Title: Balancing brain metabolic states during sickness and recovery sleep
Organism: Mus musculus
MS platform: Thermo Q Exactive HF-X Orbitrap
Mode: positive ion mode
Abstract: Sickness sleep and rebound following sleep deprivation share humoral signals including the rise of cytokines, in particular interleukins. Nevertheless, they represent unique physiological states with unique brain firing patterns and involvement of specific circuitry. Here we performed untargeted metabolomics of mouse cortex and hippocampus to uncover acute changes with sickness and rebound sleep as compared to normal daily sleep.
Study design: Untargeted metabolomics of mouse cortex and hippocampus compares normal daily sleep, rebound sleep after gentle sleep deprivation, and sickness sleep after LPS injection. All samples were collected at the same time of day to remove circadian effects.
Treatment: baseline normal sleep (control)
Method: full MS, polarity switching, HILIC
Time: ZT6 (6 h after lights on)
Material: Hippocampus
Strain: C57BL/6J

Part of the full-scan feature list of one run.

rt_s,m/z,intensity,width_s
861,352.948,4.9e5,74
861,352.987,3.2e5,13
862,98.984,1.5e6,10
862,176.967,8.6e5,12
862,176.990,7.8e5,13
862,176.953,5.3e5,6
863,114.066,3.3e6,19
863,136.062,2.1e6,11
863,212.090,4.9e5,67
864,128.107,1.8e6,98
868,193.993,3.2e5,17
869,136.062,2.1e6,11
869,194.019,3.0e5,15
871,124.097,2.1e6,28
871,176.967,9.3e5,15
871,352.922,5.6e5,35
871,193.993,3.8e5,22
873,158.961,3.4e6,61
873,122.081,2.8e6,15
873,130.050,2.7e6,82
873,552.845,2.0e6,116
873,98.984,1.4e6,12
873,176.952,7.4e5,7
873,194.003,3.7e5,67
873,352.881,3.0e5,9
874,114.066,3.5e6,10
876,236.938,3.2e5,129
876,193.993,2.9e5,13
877,135.102,3.1e6,26
877,352.948,5.4e5,72
877,610.184,2.8e5,187
878,194.084,4.1e6,12
878,132.102,2.4e6,7
878,176.990,7.2e5,33
878,212.119,3.2e5,8
878,352.987,3.1e5,7
880,122.081,2.8e6,19
880,199.987,2.0e6,66
880,176.967,8.7e5,20
880,394.891,8.5e5,208
881,176.952,7.3e5,9
881,119.086,4.0e5,108
881,212.070,3.3e5,15
883,136.062,2.2e6,27
886,352.925,5.0e5,28
887,171.113,2.3e6,6
887,98.984,1.4e6,8
887,176.967,8.3e5,26
887,176.953,7.8e5,11
887,352.884,2.8e5,8
890,114.066,3.2e6,10
890,135.102,3.0e6,7
891,132.102,2.5e6,30
892,176.991,6.2e5,14
892,212.121,3.3e5,15
895,98.984,1.4e6,7
895,212.089,4.1e5,46
897,176.951,6.0e5,17
899,114.066,3.2e6,12
899,122.081,2.8e6,4
899,124.087,1.4e6,20
900,98.984,1.3e6,10
900,193.977,2.6e5,7
901,212.070,3.3e5,26
903,176.989,6.1e5,5
904,135.102,3.2e6,15
904,176.967,8.4e5,16
904,352.923,4.9e5,64
904,193.993,3.3e5,34
905,198.953,4.3e6,55
905,152.128,1.7e6,85
905,536.884,6.2e5,246
906,122.081,2.7e6,9
906,136.062,1.9e6,6
907,124.097,2.0e6,20
907,254.948,4.5e5,180
908,411.918,4.3e5,112
910,217.998,5.3e6,10
910,194.085,4.2e6,11
910,122.081,2.9e6,7
910,136.062,2.0e6,6
910,124.087,1.4e6,12
912,176.978,2.8e5,30
913,98.984,1.3e6,18
913,176.953,6.5e5,6
913,212.070,3.1e5,18
913,352.881,2.9e5,35
915,176.990,6.6e5,5
917,122.081,2.8e6,11
919,135.102,3.1e6,12
919,124.097,2.3e6,25
921,124.087,1.3e6,10
922,552.857,5.2e5,107
922,212.121,2.8e5,17
923,212.098,9.4e5,5
924,176.966,7.3e5,9
924,212.089,4.3e5,33
925,136.062,2.0e6,16
926,158.961,3.5e6,37
926,217.107,2.7e6,800
927,104.071,4.9e6,38
927,132.102,2.3e6,9
928,122.081,3.0e6,6
928,176.974,1.4e6,5
928,176.976,8.5e5,6
928,176.979,3.5e5,7
930,135.101,3.1e6,5
930,194.003,3.2e5,27
932,217.998,5.0e6,30
932,176.990,6.5e5,18
933,124.087,1.4e6,83
933,214.927,5.4e5,115
935,176.953,7.1e5,10
935,176.968,6.4e5,24
935,352.925,3.9e5,11
935,213.095,3.3e5,26
936,176.967,8.4e5,33
936,235.966,5.8e5,291
936,352.923,4.8e5,27
936,193.993,3.0e5,27
936,129.127,3.0e5,339
937,136.062,1.9e6,9
937,86.060,1.1e6,9
939,135.102,3.1e6,12
939,122.081,2.8e6,10
939,171.113,2.6e6,68
939,132.102,2.4e6,12
939,176.991,5.9e5,11
940,210.134,3.4e5,105
942,135.102,3.1e6,11
942,726.845,1.3e6,10
942,176.990,5.8e5,8
942,902.810,4.6e5,8
943,136.062,2.0e6,29
943,574.826,4.3e5,10
943,416.873,2.6e5,8
944,550.881,4.0e6,9
944,212.090,3.7e5,17
944,193.993,2.6e5,27
945,748.827,1.3e6,7
945,924.791,4.4e5,6
946,572.863,3.6e6,7
946,770.809,1.2e6,6
946,946.773,4.2e5,5
946,968.754,2.9e5,6
946,596.808,2.7e5,7
948,122.081,2.8e6,28
948,594.844,2.4e6,7
948,616.826,1.9e6,6
948,792.791,8.5e5,6
949,418.881,4.4e6,7
949,638.808,1.5e6,7
949,814.773,6.5e5,6
949,836.754,5.2e5,6
949,858.737,4.9e5,6
949,880.718,4.2e5,5
950,440.863,3.8e6,7
950,462.844,3.1e6,7
950,682.772,1.4e6,6
950,660.790,1.2e6,7
950,704.754,5.3e5,6
950,902.700,4.3e5,6
950,766.754,4.3e5,6
950,202.924,3.6e5,24
951,484.826,1.3e6,7
951,546.827,9.0e5,7
951,506.808,6.9e5,8
951,590.791,6.5e5,7
951,568.809,5.9e5,6
951,630.809,4.9e5,7
951,652.791,3.4e5,7
952,286.881,4.1e6,18
952,432.837,1.3e6,16
952,348.881,6.8e5,16
952,410.881,6.2e5,18
952,494.864,6.2e5,17
952,370.863,6.0e5,17
952,696.755,4.0e5,9
952,736.773,3.5e5,7
952,432.863,3.5e5,16
952,612.772,3.3e5,8
952,714.791,3.2e5,8
952,758.755,3.0e5,6
952,662.828,3.0e5,15
952,718.737,2.8e5,7
952,283.943,2.6e5,20
952,820.755,2.6e5,5
953,326.873,2.6e6,17
953,392.845,2.2e6,17
953,261.961,8.0e5,21
953,498.809,5.5e5,16
953,684.810,5.5e5,15
953,578.846,4.8e5,17
953,476.827,4.3e5,16
953,516.846,4.2e5,16
953,622.810,3.8e5,14
953,600.828,3.1e5,15
954,560.809,6.4e5,15
954,538.827,4.9e5,15
954,644.792,4.7e5,14
954,604.773,3.5e5,14
954,516.820,3.2e5,14
954,852.774,2.7e5,14
955,706.792,4.0e5,14
955,472.828,3.5e5,12
957,454.845,4.4e5,16
957,582.791,4.3e5,15
957,538.802,4.2e5,16
957,212.033,3.7e5,10
957,658.828,3.3e5,10
957,419.845,2.8e5,9
957,689.829,2.7e5,12
958,570.846,5.0e5,11
958,592.828,4.8e5,10
958,674.837,3.6e5,9
958,676.811,3.3e5,10
958,590.856,3.3e5,8
958,669.819,3.2e5,7
958,742.810,3.2e5,9
958,647.838,3.1e5,11
958,711.810,3.0e5,10
958,784.802,2.8e5,9
958,541.819,2.7e5,8
958,720.775,2.6e5,10
958,822.793,2.6e5,9
959,486.838,2.4e6,11
959,105.042,1.9e6,14
959,106.972,1.7e6,11
959,208.938,1.4e6,12
959,424.864,9.6e5,11
959,632.847,6.7e5,11
959,530.828,5.5e5,11
959,738.811,3.6e5,9
959,698.792,3.3e5,11
959,663.847,3.3e5,9
959,358.892,3.1e5,14
959,466.842,3.0e5,9
959,790.774,2.8e5,11
959,753.801,2.7e5,9
959,758.820,2.5e5,9
960,380.874,4.5e6,12
960,446.846,4.1e6,11
960,234.077,2.6e6,21
960,552.810,2.2e6,11
960,318.900,2.1e6,11
960,274.936,2.0e6,11
960,296.918,1.9e6,12
960,358.918,1.3e6,11
960,526.883,1.1e6,11
960,212.936,9.9e5,11
960,128.942,8.6e5,8
960,658.774,8.4e5,10
960,592.803,8.4e5,11
960,402.882,7.7e5,12
960,252.928,7.0e5,11
960,636.792,6.6e5,10
960,548.865,6.5e5,11
960,128.956,6.4e5,8
960,666.774,6.4e5,14
960,486.864,6.1e5,12
960,508.846,5.3e5,12
960,614.810,5.1e5,10
960,716.829,5.0e5,11
960,621.856,4.9e5,10
960,464.882,4.5e5,12
960,435.855,3.8e5,9
960,610.865,3.7e5,12
960,601.847,3.5e5,9
960,698.767,3.4e5,10
960,616.837,3.3e5,10
960,393.864,3.1e5,11
960,705.838,2.8e5,9
960,461.836,2.6e5,10
961,380.900,1.1e6,12
961,654.829,5.2e5,10
961,700.820,3.9e5,11
961,800.812,3.7e5,10
961,688.755,3.6e5,14
961,128.957,3.5e5,9
961,157.084,3.1e5,12
961,694.847,3.1e5,11
961,442.901,3.1e5,14
961,579.865,2.9e5,9
961,768.793,2.9e5,14
961,643.837,2.6e5,9
963,184.920,2.0e6,4
963,84.911,8.4e5,12
963,86.909,3.1e5,12
964,78.956,4.0e6,5
964,608.777,2.6e5,7
966,356.856,1.5e6,7
966,396.848,1.3e6,6
966,462.820,9.9e5,6
966,502.812,6.1e5,6
966,568.784,5.5e5,7
966,334.874,4.5e5,7
966,542.857,3.1e5,6
967,184.920,4.2e6,6
967,250.892,3.5e6,7
967,290.884,2.7e6,6
967,280.873,1.6e6,7
967,302.855,1.0e6,7
967,342.847,6.8e5,6
967,412.822,6.6e5,6
967,408.819,6.2e5,6
967,478.794,5.3e5,5
967,312.892,4.9e5,7
967,448.811,4.2e5,5
967,584.758,3.4e5,5
967,224.912,2.9e5,7
967,426.855,2.9e5,6
967,518.786,2.9e5,5
968,258.891,2.2e6,7
968,306.858,1.6e6,5
968,79.990,1.5e6,6
968,146.926,1.4e6,8
968,372.830,9.6e5,6
968,358.821,5.4e5,6
968,424.793,4.3e5,5
968,478.818,3.1e5,5
968,328.866,2.9e5,6
969,236.909,4.2e6,8
969,200.894,2.9e6,6
969,266.865,2.4e6,6
969,296.847,1.4e6,6
969,388.803,8.9e5,5
969,318.829,7.6e5,6
969,374.795,4.1e5,6
969,202.892,3.2e5,8
969,324.830,2.8e5,5
969,440.767,2.7e5,5
969,268.864,2.6e5,6
970,282.839,2.4e6,6
970,322.832,1.1e6,6
970,122.945,7.9e5,10
970,404.778,7.1e5,5
970,80.954,6.0e5,9
970,334.802,5.6e5,6
970,284.837,5.3e5,6
970,460.744,3.6e5,5
970,306.884,3.4e5,8
970,526.717,3.1e5,8
970,340.804,3.0e5,5
970,238.907,3.0e5,7
970,344.840,2.7e5,6
971,252.883,5.2e6,5
971,274.865,2.2e6,8
971,312.820,1.1e6,9
971,338.806,9.7e5,7
971,420.751,7.8e5,6
971,390.769,3.7e5,6
971,382.795,3.3e5,5
971,606.753,3.1e5,5
971,476.718,3.1e5,5
971,276.863,2.9e5,9
971,314.819,2.6e5,7
972,298.813,3.1e6,9
972,216.868,2.9e6,8
972,350.776,6.1e5,9
972,322.858,5.9e5,9
972,218.866,5.9e5,8
972,260.857,4.4e5,8
972,398.769,3.7e5,8
972,406.743,3.5e5,8
972,558.663,2.9e5,6
972,94.937,2.5e5,6
973,300.811,7.7e5,10
973,360.814,5.0e5,9
973,356.778,4.3e5,8
973,438.723,3.8e5,10
973,574.637,3.5e5,10
973,492.692,2.9e5,10
973,460.770,2.9e5,9
975,354.780,1.2e6,8
975,436.725,7.9e5,9
975,94.922,4.4e5,11
975,176.872,3.8e5,9
975,176.856,3.6e5,8
975,98.926,3.4e5,11
976,454.697,7.0e5,12
976,622.726,4.2e5,9
976,510.663,3.3e5,11
976,94.932,3.1e5,10
977,138.919,5.8e6,12
977,338.832,3.0e6,11
977,276.831,1.4e6,11
977,238.876,1.0e6,11
977,243.981,9.8e5,19
977,292.837,9.8e5,19
977,180.871,9.5e5,11
977,340.830,7.5e5,11
977,476.744,7.1e5,10
977,538.744,7.0e5,11
977,378.785,5.5e5,11
977,576.700,4.1e5,14
977,318.783,3.7e5,10
977,277.095,3.6e5,29
977,478.742,2.8e5,12
977,614.656,2.7e5,11
978,314.787,5.7e6,12
